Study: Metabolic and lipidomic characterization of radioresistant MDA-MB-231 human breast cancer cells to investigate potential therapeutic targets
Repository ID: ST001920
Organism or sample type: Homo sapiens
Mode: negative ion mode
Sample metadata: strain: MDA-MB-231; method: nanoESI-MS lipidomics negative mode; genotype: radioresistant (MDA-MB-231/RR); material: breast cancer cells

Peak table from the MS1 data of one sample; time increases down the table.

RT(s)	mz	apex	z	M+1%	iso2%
54	626.3	2.7e3	-	-	-
54	577.8	5.5e3	-	-	-
54	766.6	4.1e3	-	-	-
54	844.5	2.8e3	-	-	-
54	775.9	2.8e3	-	-	-
54	628.2	2.8e3	-	-	-
55	595.7	4.1e3	-	-	-
55	549.4	3.9e3	-	-	-
55	1060.9	3.4e3	1	75	-
55	560.6	6.7e3	-	-	-
55	805.9	4.1e3	-	-	-
55	617.1	4.0e3	-	-	-
55	567.8	3.8e3	-	-	-
55	593.5	3.3e3	-	-	-
55	865.4	3.0e3	-	-	-
55	835.8	4.6e3	-	-	-
55	591.1	3.9e3	-	-	-
55	598.3	3.5e3	-	-	-
55	599.4	3.0e3	-	-	-
55	508.3	2.9e3	-	-	-
55	539.1	6.5e3	-	-	-
55	789.2	6.5e3	-	-	-
55	556.7	5.4e3	-	-	-
55	863.6	4.8e3	1	63	-
55	552.2	4.5e3	-	-	-
55	774.5	4.4e3	-	-	-
55	1012.7	3.5e3	-	-	-
55	638.2	3.1e3	-	-	-
55	623.1	3.0e3	-	-	-
55	693.5	2.9e3	-	-	-
55	655.9	2.7e3	-	-	-
55	1037.2	2.7e3	1	101	-
55	749.6	3.7e3	-	-	-
55	764.4	3.4e3	-	-	-
55	639.9	3.2e3	-	-	-
55	639.7	2.7e3	-	-	-
55	757.9	4.8e3	1	75	-
55	581.2	4.5e3	-	-	-
55	607.5	4.0e3	-	-	-
55	773.6	3.7e3	-	-	-
55	744.6	3.3e3	-	-	-
55	806.7	5.2e3	-	-	-
55	613.5	5.0e3	-	-	-
55	759.5	4.3e3	-	-	-
55	809.8	4.2e3	-	-	-
55	1064.6	3.8e3	-	-	-
55	641.9	3.0e3	-	-	-
55	1068.5	2.9e3	1	88	-
55	1063.2	2.8e3	-	-	-
55	611.8	6.9e3	-	-	-
55	511.1	6.4e3	-	-	-
55	566.8	4.3e3	-	-	-
55	632.7	4.1e3	-	-	-
55	1066.5	3.8e3	-	-	-
55	1066.9	3.3e3	-	-	-
55	624.1	2.9e3	-	-	-
55	576.7	2.9e3	-	-	-
56	624.1	3.0e3	-	-	-
56	1042.1	3.0e3	-	-	-
56	511.6	2.9e3	-	-	-
56	618.2	2.8e3	-	-	-
56	606.2	5.5e3	-	-	-
56	590.5	4.0e3	-	-	-
56	616.6	4.0e3	-	-	-
56	630.9	3.9e3	-	-	-
56	600.1	3.8e3	-	-	-
56	549.1	3.5e3	-	-	-
56	626.1	3.2e3	-	-	-
56	791.5	3.1e3	-	-	-
56	808.7	5.0e3	-	-	-
56	590.1	5.0e3	-	-	-
56	1086.6	3.5e3	-	-	-
56	775.3	3.3e3	-	-	-
56	1059.3	2.9e3	-	-	-
56	844.4	2.9e3	1	77	-
56	883.5	2.8e3	-	-	-
56	666.1	2.8e3	-	-	-
56	1088.3	4.5e3	-	-	-
56	637.0	2.9e3	-	-	-
56	747.1	2.8e3	-	-	-
56	534.6	6.9e3	-	-	-
56	509.3	5.6e3	-	-	-
56	632.1	3.8e3	-	-	-
56	552.4	3.7e3	-	-	-
56	820.5	3.7e3	1	44	-
56	810.8	3.5e3	-	-	-
56	887.5	5.7e3	1	66	-
56	549.2	3.4e3	-	-	-
56	809.9	4.0e3	-	-	-
56	579.1	3.9e3	-	-	-
56	721.5	3.8e3	-	-	-
56	748.2	3.7e3	-	-	-
56	1065.7	3.4e3	-	-	-
56	809.6	3.2e3	-	-	-
56	1041.5	3.1e3	1	75	-
56	832.7	3.0e3	-	-	-
56	634.1	2.9e3	-	-	-
57	613.1	4.8e3	-	-	-
57	761.8	4.6e3	-	-	-
57	588.9	3.8e3	-	-	-
57	638.2	3.3e3	-	-	-
57	1014.5	3.2e3	-	-	-
57	1064.2	2.9e3	-	-	-
57	609.7	5.7e3	-	-	-
57	557.1	5.3e3	-	-	-
57	1038.5	3.9e3	-	-	-
57	637.8	2.9e3	-	-	-
57	831.9	3.5e3	-	-	-
57	614.6	3.4e3	-	-	-
57	808.2	7.1e3	-	-	-
57	807.0	6.4e3	-	-	-
57	592.1	4.9e3	-	-	-
57	568.0	4.7e3	-	-	-
57	576.4	4.0e3	-	-	-
57	861.9	3.4e3	-	-	-
57	861.6	3.4e3	-	-	-
57	864.5	3.1e3	-	-	-
57	510.0	3.1e3	-	-	-
57	533.7	3.0e3	-	-	-
57	817.7	2.7e3	-	-	-
57	539.0	6.7e3	-	-	-
57	719.6	4.2e3	-	-	-
57	804.4	3.1e3	-	-	-
57	591.6	3.0e3	-	-	-
57	844.4	3.0e3	-	-	-
57	830.7	2.9e3	-	-	-
57	745.7	2.8e3	-	-	-
57	609.8	7.0e3	-	-	-
57	616.0	6.4e3	-	-	-
57	613.1	5.4e3	-	-	-
57	588.2	5.2e3	-	-	-
57	790.7	4.0e3	-	-	-
57	578.0	6.7e3	-	-	-
57	719.6	5.1e3	-	-	-
57	614.2	4.9e3	-	-	-
57	863.8	4.4e3	-	-	-
57	580.0	4.2e3	-	-	-
57	791.4	3.6e3	-	-	-
57	1041.5	3.3e3	1	77	-
57	1066.1	3.2e3	1	101	-
57	599.3	2.9e3	-	-	-
57	558.4	6.0e3	-	-	-
57	766.5	4.4e3	-	-	-
57	604.9	2.9e3	-	-	-
57	837.7	2.8e3	-	-	-
57	554.7	2.7e3	-	-	-
57	550.7	2.7e3	-	-	-
58	589.2	3.6e3	-	-	-
58	629.9	2.8e3	-	-	-
58	787.5	7.0e3	-	-	-
58	606.5	6.7e3	-	-	-
58	534.7	6.7e3	-	-	-
58	718.6	6.4e3	-	-	-
58	559.2	6.3e3	-	-	-
58	790.4	5.3e3	-	-	-
58	558.3	5.2e3	-	-	-
58	784.2	4.4e3	-	-	-
58	1040.6	4.1e3	1	80	-
58	773.5	3.9e3	-	-	-
58	640.0	3.8e3	-	-	-
58	510.2	3.7e3	-	-	-
58	1062.8	3.3e3	-	-	-
58	865.5	2.9e3	-	-	-
58	1041.9	2.7e3	-	-	-
58	888.8	2.7e3	-	-	-
58	863.6	5.7e3	-	-	-
58	589.8	4.0e3	-	-	-
58	630.2	3.4e3	-	-	-
58	634.0	3.3e3	-	-	-
58	598.7	3.2e3	-	-	-
58	767.7	3.3e3	-	-	-
58	883.6	3.1e3	-	-	-
58	539.8	3.1e3	-	-	-
58	763.4	2.9e3	-	-	-
58	642.0	2.9e3	-	-	-
58	599.2	2.7e3	-	-	-
58	750.5	5.2e3	-	-	-
58	1088.5	3.3e3	-	-	-
58	792.4	3.2e3	-	-	-
58	746.5	3.1e3	-	-	-
58	634.3	2.8e3	-	-	-
58	838.5	2.8e3	-	-	-
58	596.2	5.9e3	-	-	-
58	538.1	5.9e3	-	-	-
58	593.6	5.1e3	-	-	-
58	599.7	3.8e3	1	58	-
58	834.2	3.8e3	-	-	-
58	1061.3	3.3e3	-	-	-
58	831.9	3.2e3	-	-	-
58	816.5	2.8e3	-	-	-
58	745.6	2.8e3	-	-	-
58	635.9	2.7e3	-	-	-
58	581.9	4.4e3	-	-	-
58	804.4	3.2e3	-	-	-
58	593.0	3.2e3	-	-	-
58	1064.2	3.0e3	-	-	-
58	1058.9	2.9e3	1	87	-
58	716.7	2.7e3	-	-	-
58	761.4	6.2e3	-	-	-
58	1040.6	4.0e3	-	-	-
58	631.1	3.9e3	-	-	-
58	805.3	3.9e3	-	-	-
58	744.6	3.4e3	-	-	-
58	812.4	2.8e3	-	-	-
58	638.0	2.7e3	-	-	-
59	509.0	6.2e3	-	-	-
59	775.5	3.5e3	-	-	-
59	812.5	3.1e3	-	-	-
59	636.9	2.9e3	-	-	-
59	641.4	2.7e3	-	-	-
59	580.1	5.0e3	-	-	-
59	809.4	4.3e3	-	-	-
59	861.4	3.5e3	-	-	-
59	1085.5	2.8e3	-	-	-
59	582.2	6.3e3	-	-	-
59	616.3	5.0e3	-	-	-
59	834.3	4.1e3	-	-	-
59	834.6	3.9e3	-	-	-
59	721.6	3.3e3	-	-	-
59	773.6	3.2e3	-	-	-
59	614.8	3.0e3	-	-	-
59	540.3	2.9e3	-	-	-
59	609.0	6.8e3	-	-	-
59	558.0	4.1e3	-	-	-
59	810.1	3.9e3	-	-	-
59	1064.0	3.5e3	1	84	-
59	580.6	3.2e3	-	-	-
59	533.3	3.1e3	-	-	-
59	549.3	2.9e3	-	-	-
59	612.4	7.1e3	-	-	-
59	718.8	5.2e3	-	-	-
59	759.2	5.1e3	-	-	-
59	757.6	3.8e3	-	-	-
59	666.2	3.5e3	-	-	-
59	1069.9	2.8e3	-	-	-
59	863.6	5.2e3	-	-	-
59	758.0	4.3e3	-	-	-
59	581.0	4.0e3	-	-	-
59	744.6	3.2e3	-	-	-
59	567.1	5.2e3	-	-	-
59	617.0	4.4e3	1	64	-
59	831.7	3.7e3	-	-	-
59	810.1	3.4e3	-	-	-
59	1043.7	2.8e3	-	-	-
59	889.7	2.7e3	-	-	-
59	1062.5	2.9e3	-	-	-
59	1037.6	2.8e3	-	-	-
59	820.4	2.7e3	-	-	-
60	1068.1	3.8e3	-	-	-
60	575.6	3.1e3	-	-	-
60	693.5	2.9e3	1	69	-
60	751.6	2.7e3	-	-	-
60	568.1	6.0e3	-	-	-
60	576.1	5.0e3	-	-	-
60	613.3	4.8e3	-	-	-
60	758.2	4.7e3	-	-	-
60	762.5	3.8e3	-	-	-
60	598.1	3.6e3	-	-	-
60	888.7	3.5e3	-	-	-
60	634.5	3.0e3	-	-	-
60	595.8	3.0e3	-	-	-
60	628.3	2.7e3	-	-	-
60	783.3	2.7e3	-	-	-
60	536.3	6.5e3	-	-	-
60	613.4	4.0e3	-	-	-
60	1014.5	3.4e3	-	-	-
60	746.6	3.3e3	-	-	-
60	1012.8	2.7e3	-	-	-
60	776.6	3.4e3	-	-	-
60	791.4	3.2e3	-	-	-
60	864.5	3.1e3	-	-	-
60	630.3	3.9e3	-	-	-
60	832.0	3.8e3	-	-	-
60	599.9	3.6e3	-	-	-
60	716.6	3.2e3	-	-	-
60	596.2	5.9e3	-	-	-
60	592.1	5.3e3	-	-	-
60	565.7	5.3e3	-	-	-
60	745.8	3.9e3	-	-	-
60	791.4	3.4e3	-	-	-
60	818.9	3.0e3	-	-	-
60	1034.6	2.7e3	1	78	-
60	607.1	5.9e3	-	-	-
60	613.7	4.9e3	-	-	-
60	567.4	4.7e3	-	-	-
60	805.5	4.3e3	-	-	-
60	557.5	4.0e3	-	-	-
60	1042.7	3.3e3	-	-	-
60	634.5	3.1e3	-	-	-
60	1063.7	2.9e3	-	-	-
60	609.8	4.8e3	-	-	-
60	552.1	3.9e3	-	-	-
60	762.4	3.6e3	-	-	-
60	548.9	2.8e3	-	-	-
60	601.0	2.7e3	-	-	-
61	592.3	4.5e3	-	-	-
61	749.5	3.6e3	-	-	-
61	805.4	3.4e3	-	-	-
61	820.3	3.0e3	1	83	-
61	656.4	2.7e3	-	-	-
61	886.6	6.8e3	-	-	-
61	835.6	4.7e3	1	81	-
61	595.8	3.5e3	-	-	-
61	744.6	3.4e3	-	-	-
61	1061.4	2.9e3	-	-	-
61	569.2	2.7e3	-	-	-
61	761.2	5.9e3	-	-	-
61	863.6	5.8e3	-	-	-
61	790.2	5.8e3	-	-	-
61	537.9	5.6e3	-	-	-
61	597.4	3.8e3	-	-	-
61	1038.3	3.1e3	-	-	-
61	777.5	3.0e3	-	-	-
61	1065.2	3.6e3	-	-	-
61	1088.6	3.1e3	-	-	-
61	642.0	3.0e3	-	-	-
61	624.0	2.7e3	-	-	-
61	818.5	6.3e3	1	71	-
61	761.5	5.6e3	-	-	-
61	509.0	5.5e3	-	-	-
61	590.1	4.9e3	-	-	-
61	632.1	4.8e3	-	-	-
61	774.5	4.7e3	-	-	-
61	550.2	4.2e3	-	-	-
61	833.8	4.1e3	1	64	-
61	844.5	3.7e3	1	36	-
61	833.5	3.5e3	1	75	-
61	833.2	3.3e3	-	-	-
61	523.1	2.7e3	-	-	-
61	610.4	6.8e3	-	-	-
61	616.0	5.5e3	-	-	-
61	557.6	4.0e3	-	-	-
61	832.4	3.5e3	-	-	-
61	836.5	3.4e3	-	-	-
61	861.6	3.3e3	-	-	-
61	693.6	3.2e3	-	-	-
61	750.2	2.9e3	-	-	-
61	1064.8	2.9e3	-	-	-
61	1065.5	4.0e3	-	-	-
61	888.6	3.4e3	-	-	-
61	635.0	3.0e3	-	-	-
62	575.8	4.1e3	-	-	-
62	577.1	3.8e3	-	-	-
62	640.1	3.1e3	-	-	-
62	746.8	3.0e3	-	-	-
62	1069.9	2.7e3	-	-	-
62	587.4	6.6e3	-	-	-
62	590.1	6.2e3	-	-	-
62	580.2	5.4e3	-	-	-
62	784.1	4.5e3	-	-	-
62	1065.6	3.8e3	1	93	-
62	835.4	4.5e3	1	80	-
62	591.0	4.1e3	-	-	-
62	579.2	3.8e3	-	-	-
62	511.4	3.6e3	-	-	-
62	589.3	3.6e3	-	-	-
62	909.5	2.7e3	-	-	-
62	567.1	6.1e3	-	-	-
62	593.8	5.4e3	-	-	-
62	616.2	5.2e3	1	39	-
62	568.1	5.1e3	-	-	-
62	809.1	4.8e3	-	-	-
62	593.3	4.6e3	-	-	-
62	533.0	3.6e3	-	-	-
62	745.5	3.5e3	-	-	-
62	597.5	2.8e3	-	-	-
62	789.0	6.8e3	-	-	-
62	748.7	5.2e3	1	63	-
62	1068.5	3.8e3	1	50	-
62	597.9	3.8e3	-	-	-
62	628.4	2.7e3	-	-	-
62	606.8	6.9e3	-	-	-
62	775.6	4.4e3	1	75	-
62	556.4	3.7e3	-	-	-
62	762.2	3.6e3	-	-	-
62	1012.5	3.3e3	1	77	-
62	831.2	3.3e3	-	-	-
62	636.1	2.8e3	-	-	-
62	550.6	2.7e3	-	-	-
62	818.3	5.3e3	-	-	-
62	630.7	4.1e3	-	-	-
62	1040.5	3.7e3	1	71	-
62	1039.3	3.5e3	-	-	-
62	1087.5	2.7e3	-	-	-
62	787.5	7.0e3	-	-	-
62	559.1	6.8e3	-	-	-
62	759.6	6.4e3	-	-	-
62	636.9	3.0e3	-	-	-
62	1042.8	2.8e3	-	-	-
63	612.3	6.6e3	-	-	-
63	606.4	5.3e3	-	-	-
63	631.5	3.6e3	-	-	-
63	1064.2	3.1e3	-	-	-
63	765.5	3.0e3	-	-	-
63	1039.7	2.9e3	-	-	-
63	640.9	2.7e3	-	-	-
63	886.6	6.1e3	-	-	-
63	835.8	4.5e3	-	-	-
63	578.9	3.6e3	-	-	-
63	600.4	3.1e3	-	-	-
